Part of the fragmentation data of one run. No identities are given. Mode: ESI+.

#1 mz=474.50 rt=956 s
No.,Ion m/z,relative abundance
1,453.1688,100
2,454.1725,34
3,445.1188,28
4,341.0188,28
5,429.0883,22
6,184.0737,22
7,446.1191,16
8,455.1713,15
9,461.2542,12
10,464.3131,11

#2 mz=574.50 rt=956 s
No.,Ion m/z,relative abundance
1,561.3203,100
2,557.2957,74
3,483.1245,64
4,571.3365,63
5,556.2888,63
6,555.2947,59
7,542.1953,58
8,565.2928,50
9,565.3522,44
10,563.3356,43

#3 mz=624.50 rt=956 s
No.,Ion m/z,relative abundance
1,610.1798,100
2,355.0656,71
3,611.1790,71
4,616.1704,46
5,612.1855,45
6,343.0735,41
7,613.3243,41
8,337.2318,35
9,613.1810,35
10,399.3249,30

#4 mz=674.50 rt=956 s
No.,Ion m/z,relative abundance
1,661.3854,100
2,662.4061,48
3,671.2776,44
4,657.3565,43
5,429.0874,36
6,653.3043,34
7,343.0746,33
8,669.3013,33
9,654.4255,31
10,671.4057,30

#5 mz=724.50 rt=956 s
No.,Ion m/z,relative abundance
1,705.4146,100
2,701.3779,89
3,707.4183,65
4,343.0747,55
5,437.1909,55
6,719.2404,48
7,703.4006,47
8,715.3408,46
9,712.4265,44
10,704.3829,44

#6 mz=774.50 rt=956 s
No.,Ion m/z,relative abundance
1,758.2133,100
2,760.2201,66
3,772.5320,54
4,769.4274,50
5,759.2148,50
6,343.0750,44
7,770.5092,41
8,437.1864,38
9,453.1632,37
10,753.4786,34

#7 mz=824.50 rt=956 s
No.,Ion m/z,relative abundance
1,801.3953,100
2,816.5649,64
3,814.5269,56
4,818.4090,54
5,817.5679,49
6,821.3480,42
7,807.4748,42
8,812.5201,39
9,807.1217,34
10,813.4294,29

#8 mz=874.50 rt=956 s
No.,Ion m/z,relative abundance
1,865.4122,100
2,856.5145,97
3,858.5594,92
4,860.5863,90
5,856.5544,86
6,343.0737,80
7,866.4590,79
8,857.5640,71
9,862.5100,68
10,861.4822,63

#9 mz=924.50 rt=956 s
No.,Ion m/z,relative abundance
1,921.5143,100
2,856.2748,53
3,903.4178,50
4,343.0782,48
5,918.8730,43
6,416.2128,43
7,922.0048,40
8,919.4614,40
9,908.2505,40
10,922.4980,39

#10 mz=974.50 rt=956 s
No.,Ion m/z,relative abundance
1,965.5331,100
2,971.5323,84
3,958.2086,76
4,951.4613,68
5,951.6237,68
6,970.4598,66
7,970.5619,64
8,962.6182,63
9,966.5422,56
10,960.5458,55

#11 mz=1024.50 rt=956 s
No.,Ion m/z,relative abundance
1,1009.5427,100
2,1015.4932,74
3,1004.5888,52
4,1012.3832,52
5,1003.5206,52
6,343.0741,51
7,1012.5920,50
8,1016.2145,50
9,1008.6478,46
10,1007.3809,46

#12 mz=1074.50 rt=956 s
No.,Ion m/z,relative abundance
1,1066.4600,100
2,1053.6346,97
3,1068.2834,86
4,1051.5442,82
5,416.2192,78
6,1052.4624,76
7,1063.0729,71
8,1064.5508,71
9,1055.6256,70
10,1055.3044,70

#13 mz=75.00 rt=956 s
No.,Ion m/z,relative abundance
1,59.0484,100
2,61.0295,26
3,69.0427,13
4,52.9992,13
5,70.0650,9
6,53.0377,8
7,72.0797,6
8,60.0464,6
9,60.0804,5
10,54.0029,5

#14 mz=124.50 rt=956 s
No.,Ion m/z,relative abundance
1,118.0853,100
2,58.0642,66
3,59.0493,34
4,65.0367,25
5,73.0648,19
6,121.0313,19
7,59.0738,17
8,72.0816,17
9,91.0541,14
10,114.0911,13

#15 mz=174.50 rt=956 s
No.,Ion m/z,relative abundance
1,158.1559,100
2,149.0240,59
3,135.0457,45
4,162.1126,36
5,135.1015,34
6,73.0646,34
7,163.1199,25
8,145.0903,23
9,158.0979,20
10,163.0395,20

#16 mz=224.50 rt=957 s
No.,Ion m/z,relative abundance
1,205.1581,100
2,149.0229,83
3,220.1785,27
4,219.1712,26
5,159.0672,23
6,93.0707,23
7,214.2518,22
8,165.0563,20
9,129.0701,19
10,145.1013,18

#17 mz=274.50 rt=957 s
No.,Ion m/z,relative abundance
1,149.0213,100
2,256.2969,12
3,150.0251,9
4,227.1954,7
5,106.0839,6
6,205.0836,5
7,57.0690,3
8,88.0729,3
9,271.1899,3
10,270.2782,3

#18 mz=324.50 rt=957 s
No.,Ion m/z,relative abundance
1,302.3026,100
2,279.2308,80
3,303.3067,21
4,314.3362,19
5,297.2391,18
6,280.2307,17
7,310.2298,16
8,312.3233,15
9,295.2290,14
10,95.0840,11

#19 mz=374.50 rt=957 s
No.,Ion m/z,relative abundance
1,353.2093,100
2,149.0230,45
3,370.2938,41
4,354.2120,27
5,351.1955,27
6,365.2827,20
7,358.2924,19
8,367.2422,19
9,352.1992,16
10,371.2979,16

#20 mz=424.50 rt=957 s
No.,Ion m/z,relative abundance
1,119.0865,100
2,415.2147,96
3,135.0810,36
4,414.2994,36
5,416.2173,35
6,185.1187,34
7,149.0233,30
8,409.1637,22
9,343.0780,20
10,407.3072,20

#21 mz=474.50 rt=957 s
No.,Ion m/z,relative abundance
1,453.1674,100
2,445.1190,40
3,454.1730,36
4,341.0171,32
5,184.0703,25
6,429.0887,19
7,467.2790,18
8,460.2716,15
9,464.3156,15
10,461.2495,14

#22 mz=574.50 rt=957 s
No.,Ion m/z,relative abundance
1,555.3089,100
2,553.3109,79
3,561.3304,75
4,559.3165,72
5,556.2915,72
6,571.3255,66
7,562.3182,59
8,566.3738,57
9,567.3063,55
10,565.2734,54

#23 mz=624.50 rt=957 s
No.,Ion m/z,relative abundance
1,610.1879,100
2,611.1808,65
3,355.0681,51
4,612.1840,47
5,616.1691,33
6,343.0739,29
7,613.1851,25
8,601.3153,24
9,613.3267,24
10,399.3286,23

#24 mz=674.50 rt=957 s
No.,Ion m/z,relative abundance
1,661.3862,100
2,429.0920,64
3,657.3413,50
4,654.3145,42
5,343.0730,41
6,662.3950,41
7,653.3141,34
8,652.3355,31
9,663.4049,31
10,652.4174,29

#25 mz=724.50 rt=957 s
No.,Ion m/z,relative abundance
1,705.4172,100
2,722.4482,66
3,706.3989,57
4,704.4557,51
5,701.3682,50
6,702.3840,47
7,343.0738,45
8,707.4433,41
9,701.2781,37
10,719.3601,35

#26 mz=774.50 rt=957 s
No.,Ion m/z,relative abundance
1,772.5310,100
2,758.2263,91
3,759.2260,79
4,767.4235,77
5,343.0713,68
6,768.5100,63
7,765.3583,62
8,751.4522,50
9,769.4106,48
10,771.5263,45

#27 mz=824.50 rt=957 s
No.,Ion m/z,relative abundance
1,816.5765,100
2,814.5340,67
3,453.1612,53
4,812.5234,44
5,799.4619,43
6,809.3190,42
7,818.5222,42
8,343.0701,40
9,813.4608,39
10,808.4706,39

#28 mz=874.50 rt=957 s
No.,Ion m/z,relative abundance
1,865.4764,100
2,860.3810,76
3,860.5845,75
4,858.5889,73
5,856.5513,73
6,872.5056,66
7,861.5884,59
8,856.4387,58
9,343.0699,57
10,869.4877,54

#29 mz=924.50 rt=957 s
No.,Ion m/z,relative abundance
1,921.9955,100
2,904.3023,84
3,900.5935,67
4,908.5706,65
5,904.6438,65
6,905.4783,61
7,922.7422,59
8,922.5357,57
9,921.5090,57
10,343.0766,50

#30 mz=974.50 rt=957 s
No.,Ion m/z,relative abundance
1,971.5471,100
2,969.5709,100
3,416.2158,92
4,963.5116,90
5,965.5539,86
6,955.2759,86
7,953.2944,85
8,952.9557,79
9,962.6879,79
10,949.5348,79

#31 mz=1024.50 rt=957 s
No.,Ion m/z,relative abundance
1,1012.5819,100
2,1017.3342,80
3,1011.5115,68
4,1004.5052,62
5,1011.5946,59
6,1008.5825,59
7,702.3418,54
8,1017.5128,53
9,1006.5574,53
10,1011.0571,53

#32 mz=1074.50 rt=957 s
No.,Ion m/z,relative abundance
1,1052.8126,100
2,1058.0704,86
3,1071.5084,72
4,1062.4291,67
5,1057.4753,66
6,1052.4780,61
7,1055.6261,59
8,416.2153,56
9,1053.6078,56
10,1072.0632,56

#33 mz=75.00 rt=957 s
No.,Ion m/z,relative abundance
1,59.0481,100
2,72.0781,14
3,69.0428,13
4,61.0312,12
5,70.0617,10
6,52.9998,10
7,72.0390,7
8,53.0396,7
9,56.0482,5
10,60.0811,5

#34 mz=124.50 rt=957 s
No.,Ion m/z,relative abundance
1,118.0868,100
2,58.0649,56
3,59.0494,45
4,73.0643,38
5,65.0393,19
6,59.0724,18
7,121.0302,16
8,114.0902,16
9,55.0546,14
10,108.0797,12

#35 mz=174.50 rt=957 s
No.,Ion m/z,relative abundance
1,158.1540,100
2,149.0230,88
3,135.0448,56
4,163.0435,41
5,135.1066,38
6,73.0656,37
7,158.0964,35
8,162.1133,35
9,164.0514,32
10,156.0833,28

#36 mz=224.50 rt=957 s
No.,Ion m/z,relative abundance
1,149.0212,100
2,205.1572,94
3,220.1783,47
4,159.0653,27
5,214.2539,26
6,165.0545,24
7,219.1743,23
8,91.0534,22
9,173.0843,22
10,222.1138,20

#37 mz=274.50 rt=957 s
No.,Ion m/z,relative abundance
1,149.0215,100
2,256.2984,15
3,150.0256,12
4,205.0842,10
5,106.0845,9
6,227.1998,6
7,121.0264,6
8,57.0693,4
9,270.2747,3
10,88.0738,3

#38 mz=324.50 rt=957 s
No.,Ion m/z,relative abundance
1,302.3038,100
2,279.2301,73
3,303.3053,32
4,314.3416,26
5,312.3248,22
6,310.2328,20
7,297.2415,17
8,280.2349,15
9,313.2211,15
10,295.2235,13

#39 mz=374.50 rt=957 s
No.,Ion m/z,relative abundance
1,353.2106,100
2,149.0237,61
3,370.2950,42
4,354.2108,37
5,365.2802,35
6,358.2966,23
7,355.0714,21
8,351.1913,20
9,371.1022,19
10,135.1070,19

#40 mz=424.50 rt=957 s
No.,Ion m/z,relative abundance
1,415.2130,100
2,119.0847,99
3,409.1651,43
4,135.0773,34
5,414.2971,33
6,419.2229,27
7,411.2400,26
8,416.2137,25
9,421.2450,23
10,405.2716,21

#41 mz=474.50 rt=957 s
No.,Ion m/z,relative abundance
1,453.1677,100
2,445.1175,36
3,341.0190,33
4,184.0720,27
5,429.0869,25
6,454.1664,25
7,455.1697,22
8,465.2950,19
9,466.3069,16
10,446.1221,16

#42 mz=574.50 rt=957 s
No.,Ion m/z,relative abundance
1,556.2866,100
2,560.2012,97
3,561.3165,74
4,571.3146,73
5,563.3251,67
6,564.3279,67
7,483.1171,65
8,542.1904,60
9,565.3249,59
10,559.3107,58

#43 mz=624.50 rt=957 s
No.,Ion m/z,relative abundance
1,610.1889,100
2,355.0736,84
3,611.1769,64
4,343.0780,49
5,356.0717,34
6,612.1899,32
7,615.3471,31
8,613.3239,29
9,357.0721,27
10,616.1685,25

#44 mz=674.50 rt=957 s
No.,Ion m/z,relative abundance
1,661.3666,100
2,429.0904,83
3,662.3914,76
4,343.0739,60
5,651.3138,59
6,654.3053,57
7,653.3269,50
8,430.0919,44
9,659.3447,43
10,663.4178,40

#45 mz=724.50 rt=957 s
No.,Ion m/z,relative abundance
1,705.4092,100
2,701.3781,87
3,343.0742,66
4,715.3791,61
5,706.4169,59
6,707.4045,59
7,425.1311,59
8,716.4007,56
9,708.3755,54
10,711.4546,49

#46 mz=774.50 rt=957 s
No.,Ion m/z,relative abundance
1,772.5352,100
2,758.2269,61
3,751.4307,52
4,757.3649,43
5,760.2274,41
6,759.2208,40
7,769.5015,37
8,753.4512,34
9,764.3670,34
10,343.0727,32

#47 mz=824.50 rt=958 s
No.,Ion m/z,relative abundance
1,816.5705,100
2,813.3026,39
3,810.3662,38
4,805.3851,34
5,817.5677,34
6,803.3656,32
7,812.5355,30
8,807.4415,30
9,808.4233,29
10,813.4847,27

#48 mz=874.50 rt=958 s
No.,Ion m/z,relative abundance
1,857.5295,100
2,868.4361,89
3,860.5967,78
4,851.4391,69
5,858.4916,65
6,871.4555,64
7,870.5561,62
8,869.3381,62
9,857.3054,57
10,855.4691,55

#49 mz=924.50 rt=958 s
No.,Ion m/z,relative abundance
1,909.4506,100
2,921.5073,96
3,922.5291,87
4,904.6155,65
5,343.0771,63
6,416.2115,60
7,908.2753,57
8,912.9603,53
9,902.5930,48
10,918.0037,46

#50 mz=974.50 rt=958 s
No.,Ion m/z,relative abundance
1,965.5093,100
2,951.4752,94
3,970.5767,87
4,956.8724,81
5,968.5002,70
6,966.5345,69
7,963.4808,63
8,969.4907,59
9,960.4881,59
10,343.0691,59

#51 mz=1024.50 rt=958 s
No.,Ion m/z,relative abundance
1,343.0741,100
2,416.2146,95
3,1012.5706,91
4,1013.1368,83
5,1004.9708,70
6,1018.9318,68
7,703.3497,59
8,1015.4022,59
9,1011.4846,59
10,1009.5507,56

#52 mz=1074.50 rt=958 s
No.,Ion m/z,relative abundance
1,1060.5959,100
2,1068.6614,97
3,1053.4808,94
4,1061.5131,89
5,1070.5573,86
6,1069.9558,73
7,1057.5304,70
8,1054.7799,66
9,343.0732,66
10,1070.0944,61

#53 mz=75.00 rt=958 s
No.,Ion m/z,relative abundance
1,59.0482,100
2,69.0440,28
3,58.0638,15
4,60.0799,13
5,53.0011,13
6,58.0256,12
7,60.0500,11
8,61.0268,10
9,53.0368,8
10,72.0782,8

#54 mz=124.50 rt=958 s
No.,Ion m/z,relative abundance
1,118.0871,100
2,58.0655,72
3,59.0502,42
4,121.0290,20
5,73.0654,19
6,72.0809,19
7,59.0728,18
8,65.0389,16
9,122.0968,13
10,107.0742,13

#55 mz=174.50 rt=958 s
No.,Ion m/z,relative abundance
1,158.1527,100
2,149.0228,74
3,135.0428,49
4,73.0637,32
5,162.1139,31
6,133.0665,29
7,163.0394,29
8,105.0662,27
9,163.1246,26
10,135.1007,24

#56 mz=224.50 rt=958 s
No.,Ion m/z,relative abundance
1,205.1572,100
2,149.0223,79
3,220.1810,51
4,177.0516,24
5,95.0826,24
6,159.0634,22
7,214.2534,21
8,91.0529,20
9,165.0532,20
10,93.0678,20

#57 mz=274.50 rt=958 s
No.,Ion m/z,relative abundance
1,149.0225,100
2,256.3002,13
3,150.0263,11
4,205.0824,9
5,106.0841,6
6,227.2022,4
7,201.0466,4
8,57.0686,4
9,270.2806,4
10,88.0740,3

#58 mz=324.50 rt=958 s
No.,Ion m/z,relative abundance
1,302.3057,100
2,279.2354,66
3,314.3430,38
4,303.3090,26
5,312.3283,25
6,297.2419,20
7,313.2223,18
8,280.2361,17
9,310.2341,14
10,277.2209,14

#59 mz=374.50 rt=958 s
No.,Ion m/z,relative abundance
1,353.2084,100
2,149.0225,46
3,370.2930,39
4,351.1908,30
5,355.0727,24
6,354.2133,23
7,371.3018,21
8,365.2804,20
9,362.3240,20
10,267.0027,15

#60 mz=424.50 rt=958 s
No.,Ion m/z,relative abundance
1,415.2078,100
2,119.0842,97
3,409.1623,66
4,135.0794,37
5,419.2114,31
6,414.2929,29
7,416.2186,28
8,407.2909,26
9,343.0695,24
10,413.2829,21

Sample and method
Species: Homo sapiens
Mass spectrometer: TripleTOF 5600+
Material: serum
Clinical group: NASH with hepatocellular carcinoma
Method: SWATH positive mode
Dataset: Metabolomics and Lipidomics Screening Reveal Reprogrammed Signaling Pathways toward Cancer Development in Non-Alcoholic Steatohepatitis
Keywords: NASH, HCC, Cancer, Metabolomics
